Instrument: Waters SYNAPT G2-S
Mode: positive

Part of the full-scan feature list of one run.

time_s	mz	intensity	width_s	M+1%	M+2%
170	92.960	1.2e2	5	-	-
171	217.102	1.8e2	5	-	-
171	284.237	1.7e2	6	-	-
171	250.952	1.4e2	9	-	-
171	98.979	9.5e1	3	-	-
171	112.964	8.5e1	6	-	-
171	429.246	2.0e2	3	-	-
171	136.069	1.5e2	5	-	-
171	181.981	1.0e2	5	-	-
172	209.923	3.0e2	8	-	-
172	168.948	1.8e2	5	-	-
172	178.906	1.7e2	5	-	-
172	96.966	1.1e2	4	-	-
172	110.001	1.4e2	12	-	-
172	145.029	1.0e2	16	-	-
172	140.992	1.0e2	6	-	-
173	171.145	3.0e2	7	-	-
174	156.956	1.4e2	7	-	-
174	70.934	1.3e2	4	-	-
174	213.119	1.1e2	6	-	-
175	138.958	1.7e2	7	-	-
175	272.878	1.2e2	13	-	-
175	163.033	1.1e2	9	-	-
175	159.111	1.1e2	12	-	-
176	192.935	1.5e2	20	-	-
176	144.986	1.5e2	9	-	-
176	140.062	1.4e2	9	-	-
176	127.949	1.4e2	12	-	-
176	133.922	1.2e2	7	-	-
176	104.002	4.1e2	12	-	-
176	125.980	2.1e2	6	-	-
176	181.104	1.5e2	7	-	-
176	284.297	1.1e2	11	-	-
176	115.960	7.1e1	9	-	-
178	130.002	1.4e2	7	-	-
178	130.960	1.3e2	6	-	-
178	143.952	1.2e2	6	-	-
178	191.143	1.2e2	4	-	-
178	89.064	7.8e1	5	-	-
178	270.887	7.2e1	6	-	-
179	174.144	2.5e2	3	-	-
179	191.940	2.4e2	6	-	-
179	98.964	1.9e2	7	-	-
179	197.127	1.6e2	6	-	-
179	219.055	1.5e2	8	-	-
179	186.896	9.4e1	5	-	-
180	181.926	2.5e2	8	-	-
180	126.965	1.7e2	5	-	-
180	284.292	1.1e2	3	-	-
180	301.075	3.9e2	3	-	-
180	413.273	2.1e2	7	-	-
180	172.972	1.5e2	6	-	-
180	168.950	1.2e2	8	-	-
180	90.969	1.1e2	26	-	-
180	317.050	6.1e1	5	-	-
181	116.968	2.0e2	5	-	-
181	114.961	2.0e2	7	-	-
181	199.176	1.9e2	9	-	-
181	98.978	1.4e2	3	-	-
181	116.022	8.0e1	6	-	-
181	131.075	1.8e2	12	-	-
181	279.864	1.5e2	3	-	-
181	199.144	1.3e2	4	-	-
181	182.131	1.1e2	6	-	-
181	168.923	1.0e2	7	-	-
182	195.908	2.5e2	7	-	-
182	114.975	1.7e2	5	-	-
182	194.112	3.5e2	10	-	-
182	135.074	8.6e1	12	-	-
183	192.155	3.8e2	18	-	-
183	138.967	2.4e2	3	-	-
183	92.994	1.6e2	3	-	-
183	101.957	1.4e2	5	-	-
183	192.141	1.2e2	5	-	-
183	189.935	8.8e1	10	-	-
183	86.947	8.6e1	5	-	-
183	209.928	1.3e2	6	-	-
184	149.018	2.5e2	5	-	-
184	241.883	1.7e2	4	-	-
184	219.935	1.5e2	3	-	-
184	152.974	6.5e1	3	-	-
184	173.073	4.0e2	6	-	-
184	161.090	2.7e2	3	-	-
184	126.982	2.6e2	3	-	-
184	190.929	2.1e2	3	-	-
184	229.137	2.0e2	1	-	-
184	140.085	7.1e1	4	-	-
185	136.924	2.4e2	22	-	-
185	105.026	1.9e2	4	-	-
185	201.883	1.9e2	5	-	-
185	141.928	1.4e2	4	-	-
185	93.967	1.4e2	4	-	-
185	207.981	1.3e2	19	-	-
185	204.960	1.1e2	10	-	-
185	131.944	9.6e1	4	-	-
185	214.915	2.7e2	3	-	-
185	166.954	2.6e2	11	-	-
185	246.861	1.7e2	13	-	-
185	170.091	1.0e2	3	-	-
185	195.114	7.0e1	5	-	-
186	301.076	3.7e2	4	-	-
186	154.976	2.1e2	3	-	-
186	187.121	1.3e2	4	-	-
186	281.099	1.3e2	9	-	-
186	192.144	1.2e2	4	-	-
186	280.872	9.1e1	7	-	-
187	284.236	1.5e2	6	-	-
187	173.924	1.5e2	5	-	-
187	181.103	1.1e2	8	-	-
187	124.965	8.4e1	4	-	-
187	368.273	8.1e1	4	-	-
187	222.956	7.9e1	8	-	-
187	120.004	1.9e2	11	-	-
187	98.979	1.2e2	3	-	-
187	241.880	8.2e1	4	-	-
187	192.945	2.0e2	13	-	-
187	391.267	1.2e2	5	-	-
187	309.940	1.2e2	6	-	-
187	94.959	1.2e2	11	-	-
187	302.079	9.8e1	10	-	-
187	177.945	8.1e1	6	-	-
188	102.007	3.7e2	6	-	-
188	138.964	3.1e2	8	-	-
188	140.960	2.8e2	11	-	-
188	151.916	2.3e2	8	-	-
188	176.979	1.7e2	11	-	-
188	172.972	1.3e2	8	-	-
189	127.973	3.2e2	14	-	-
189	112.960	1.2e2	5	-	-
191	98.963	2.6e2	4	-	-
191	177.121	1.8e2	7	-	-
191	136.915	1.6e2	13	-	-
191	202.891	1.3e2	6	-	-
192	219.053	2.2e2	4	-	-
192	141.929	1.8e2	6	-	-
192	158.969	9.2e1	11	-	-
192	182.958	2.4e2	4	-	-
192	125.980	2.1e2	7	-	-
192	235.986	1.9e2	6	-	-
192	122.053	1.5e2	11	-	-
192	179.058	8.4e1	5	-	-
192	183.108	3.3e2	7	-	-
192	135.074	1.6e2	5	-	-
192	138.982	1.5e2	7	-	-
192	98.089	9.6e1	8	-	-
192	171.145	3.1e2	3	-	-
192	429.248	3.0e2	4	-	-
192	116.969	2.4e2	3	-	-
192	100.925	2.3e2	10	-	-
192	161.090	1.9e2	6	-	-
192	78.978	1.6e2	7	-	-
192	114.999	9.5e1	7	-	-
193	126.980	2.0e2	8	-	-
193	98.977	1.0e2	5	-	-
193	407.240	8.3e1	6	-	-
193	90.969	8.2e1	3	-	-
193	157.998	7.4e1	3	-	-
194	174.144	2.1e2	7	-	-
194	181.929	1.4e2	11	-	-
194	142.959	2.7e2	3	-	-
194	258.884	1.1e2	11	-	-
195	142.955	2.3e2	7	-	-
195	214.137	1.3e2	4	-	-
195	204.113	1.0e2	4	-	-
195	149.090	6.9e1	4	-	-
196	156.035	3.9e2	2	-	-
196	163.032	1.6e2	5	-	-
196	194.949	1.5e2	4	-	-
196	223.903	1.4e2	12	-	-
196	312.332	9.3e1	4	-	-
196	188.123	6.5e1	6	-	-
196	109.963	5.8e1	4	-	-
196	301.074	3.3e2	2	-	-
196	193.926	2.3e2	4	-	-
196	154.977	2.7e2	2	-	-
196	111.961	2.6e2	9	-	-
197	131.925	2.5e2	2	-	-
197	184.990	1.6e2	4	-	-
197	191.914	1.2e2	5	-	-
197	127.950	1.1e2	9	-	-
197	134.935	3.8e2	3	-	-
197	214.140	1.2e2	6	-	-
198	98.962	1.3e2	4	-	-
198	158.968	1.1e2	4	-	-
198	429.243	9.6e1	3	-	-
198	131.922	2.3e2	6	-	-
198	181.103	1.9e2	4	-	-
198	168.948	1.1e2	8	-	-
198	92.960	8.1e1	4	-	-
199	171.143	2.5e2	9	-	-
199	93.967	8.5e1	12	-	-
199	199.144	1.7e2	6	-	-
199	195.909	1.6e2	2	-	-
200	190.931	2.3e2	2	-	-
200	184.986	2.1e2	3	-	-
200	177.943	1.5e2	4	-	-
200	124.967	1.3e2	6	-	-
200	162.931	1.0e2	7	-	-
200	98.966	1.5e2	7	-	-
200	166.952	1.5e2	2	-	-
